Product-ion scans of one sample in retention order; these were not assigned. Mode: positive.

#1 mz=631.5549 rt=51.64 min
HIGH (20-100%) | 289.187; 290.203; 345.267; 346.296
MID (5-20%) | 163.053; 267.233; 268.210; 272.190; 347.241; 556.533

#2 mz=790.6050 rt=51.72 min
HIGH (20-100%) | 183.993; 605.635; 649.606; 732.638
MID (5-20%) | 603.638; 604.660; 692.552; 731.851; 772.626
LOW (0-5%) | 648.977

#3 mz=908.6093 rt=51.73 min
HIGH (20-100%) | 282.982; 649.607; 722.606
MID (5-20%) | 359.331; 364.260; 547.458; 548.465; 627.708; 629.717; 890.666

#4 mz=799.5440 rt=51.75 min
HIGH (20-100%) | 120.966; 184.073; 339.290; 341.305; 459.249; 461.264
MID (5-20%) | 195.003; 361.272; 433.233; 487.280

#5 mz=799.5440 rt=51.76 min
HIGH (20-100%) | 459.263; 461.280
MID (5-20%) | 341.317; 433.236; 487.247; 600.624; 781.529
LOW (0-5%) | 339.274; 460.355; 614.662

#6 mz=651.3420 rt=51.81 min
HIGH (20-100%) | 295.259; 322.012; 633.728; 634.375
MID (5-20%) | 277.282; 341.355; 632.620
LOW (0-5%) | 181.053; 591.550; 595.318

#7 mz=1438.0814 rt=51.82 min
HIGH (20-100%) | 706.629; 732.626
MID (5-20%) | 720.644; 733.621; 746.666; 889.665; 915.704; 1379.074
LOW (0-5%) | 707.648

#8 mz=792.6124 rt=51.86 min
HIGH (20-100%) | 733.654; 734.663
MID (5-20%) | 184.030; 607.703; 609.619; 651.632; 774.753
LOW (0-5%) | 605.561; 732.922; 754.731

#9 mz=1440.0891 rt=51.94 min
HIGH (20-100%) | 184.074
MID (5-20%) | 125.000; 185.077
LOW (0-5%) | 98.984

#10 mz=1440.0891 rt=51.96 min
HIGH (20-100%) | 706.630; 707.647; 732.685; 733.665; 734.654
MID (5-20%) | 708.652; 720.632; 721.680; 746.680; 747.674

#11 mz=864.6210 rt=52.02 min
HIGH (20-100%) | 540.624; 806.701
MID (5-20%) | 522.716; 653.773; 679.670; 702.621; 846.788
LOW (0-5%) | 541.274; 805.927

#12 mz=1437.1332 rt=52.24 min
HIGH (20-100%) | 705.646; 732.627; 915.669
MID (5-20%) | 746.640
LOW (0-5%) | 706.612; 719.687; 733.601; 888.732; 916.674

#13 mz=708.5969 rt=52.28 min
HIGH (20-100%) | 184.073; 185.077; 186.078
MID (5-20%) | 125.000
LOW (0-5%) | 187.081

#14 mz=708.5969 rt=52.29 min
HIGH (20-100%) | 183.995; 185.016; 186.012
LOW (0-5%) | 186.932; 690.711

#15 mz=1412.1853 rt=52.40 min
HIGH (20-100%) | 705.699; 706.625; 707.598; 888.671; 889.670; 890.657
LOW (0-5%) | 704.846; 719.644; 720.602; 721.669

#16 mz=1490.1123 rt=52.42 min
HIGH (20-100%) | 732.574; 758.574
MID (5-20%) | 746.594; 772.609; 915.585
LOW (0-5%) | 941.643; 1430.995

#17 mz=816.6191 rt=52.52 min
HIGH (20-100%) | 630.669; 631.636; 757.576
MID (5-20%) | 183.992; 629.651; 633.573; 718.624; 758.697; 799.690
LOW (0-5%) | 798.722

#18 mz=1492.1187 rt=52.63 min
HIGH (20-100%) | 732.710; 733.701; 734.671; 758.737; 759.693; 760.665
MID (5-20%) | 747.708; 773.705; 774.715; 1433.172

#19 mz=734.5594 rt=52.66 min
HIGH (20-100%) | 183.997; 184.978
MID (5-20%) | 186.000

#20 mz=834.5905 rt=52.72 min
HIGH (20-100%) | 183.967; 184.931
MID (5-20%) | 186.041; 649.532; 747.496
LOW (0-5%) | 627.595

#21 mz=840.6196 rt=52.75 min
HIGH (20-100%) | 655.664; 782.638
MID (5-20%) | 653.680; 654.616; 822.748
LOW (0-5%) | 629.768; 641.685

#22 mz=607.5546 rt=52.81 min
HIGH (20-100%) | 265.189; 266.198; 267.207; 268.205; 322.250; 532.561
MID (5-20%) | 247.203; 248.204; 321.270; 533.621

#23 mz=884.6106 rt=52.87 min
HIGH (20-100%) | 504.463; 524.483; 605.508; 630.410; 824.545; 825.602; 826.657; 866.799; 867.828
MID (5-20%) | 758.801

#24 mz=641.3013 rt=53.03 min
HIGH (20-100%) | 267.256; 340.039; 624.248
MID (5-20%) | 622.860
LOW (0-5%) | 249.263

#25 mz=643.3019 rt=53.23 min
HIGH (20-100%) | 267.271; 626.286
MID (5-20%) | 268.315; 269.279; 340.031; 341.247; 342.013; 624.612
LOW (0-5%) | 151.133; 285.319

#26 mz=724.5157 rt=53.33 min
HIGH (20-100%) | 360.264; 361.259; 364.268; 365.253; 366.236; 706.556
MID (5-20%) | 183.959; 359.251; 705.569
LOW (0-5%) | 599.564

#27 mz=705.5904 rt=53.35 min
HIGH (20-100%) | 183.973
MID (5-20%) | 266.237
LOW (0-5%) | 184.966; 267.244; 687.655

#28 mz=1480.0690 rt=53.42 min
HIGH (20-100%) | 720.621; 721.636; 722.633; 758.647; 759.639; 760.665
MID (5-20%) | 735.694; 773.783; 774.630; 1421.124

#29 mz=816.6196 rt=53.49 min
HIGH (20-100%) | 605.731; 631.758; 718.657; 757.643; 758.744
MID (5-20%) | 184.056; 629.559; 630.663; 798.703; 799.751

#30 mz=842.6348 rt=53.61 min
HIGH (20-100%) | 183.953; 657.593; 784.590
MID (5-20%) | 629.644; 655.576; 656.589; 783.527; 824.767
LOW (0-5%) | 341.295; 782.411

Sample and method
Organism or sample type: Homo sapiens
MS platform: LTQ Orbitrap Velos
Time: 12 hours
Treatment: mock infection
Method: lipidomics, positive mode
Material: Calu-3 2B4 cells
Title: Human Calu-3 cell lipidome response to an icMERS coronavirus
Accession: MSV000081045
